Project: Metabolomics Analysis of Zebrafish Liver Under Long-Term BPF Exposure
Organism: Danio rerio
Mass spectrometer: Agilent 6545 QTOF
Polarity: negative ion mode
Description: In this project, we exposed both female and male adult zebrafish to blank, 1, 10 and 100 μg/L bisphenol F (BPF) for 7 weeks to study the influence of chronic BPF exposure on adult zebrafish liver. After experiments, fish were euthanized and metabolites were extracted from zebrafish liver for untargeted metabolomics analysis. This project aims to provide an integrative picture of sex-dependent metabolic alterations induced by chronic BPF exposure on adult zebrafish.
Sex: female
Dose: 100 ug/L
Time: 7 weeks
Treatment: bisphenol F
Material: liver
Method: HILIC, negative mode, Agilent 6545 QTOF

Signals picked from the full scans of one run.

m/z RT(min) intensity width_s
237.1 1.24 1.0e3 10
506.3 1.24 6.1e2 4
87.0 1.24 5.4e2 39
447.3 1.24 4.9e2 4
584.4 1.26 2.4e4 5
628.3 1.26 2.3e4 4
480.3 1.26 1.1e4 4
524.3 1.26 9.6e3 5
568.3 1.26 1.7e3 4
610.4 1.26 1.5e3 5
612.3 1.26 1.3e3 5
608.4 1.26 9.4e2 4
437.3 1.26 6.7e2 4
352.3 1.26 5.8e2 17
547.3 1.26 5.4e2 4
556.3 1.27 1.9e5 4
582.3 1.27 4.5e4 4
580.3 1.27 1.5e4 4
540.3 1.27 1.0e4 4
452.3 1.27 7.3e3 4
409.2 1.27 3.9e3 4
242.0 1.27 3.7e3 4
478.3 1.27 3.0e3 5
602.3 1.27 2.9e3 4
566.3 1.27 2.6e3 4
115.1 1.27 2.4e3 4
570.3 1.27 2.1e3 4
435.2 1.27 1.3e3 4
123.9 1.27 8.9e2 19
213.1 1.27 8.1e2 4
91.0 1.29 1.6e4 44
514.3 1.29 4.8e3 4
103.0 1.29 4.6e3 5
451.3 1.29 3.5e3 3
134.0 1.29 1.7e3 4
101.0 1.29 1.2e3 4
75.0 1.29 9.7e2 43
228.0 1.29 8.8e2 4
125.9 1.29 6.3e2 22
238.1 1.29 5.6e2 7
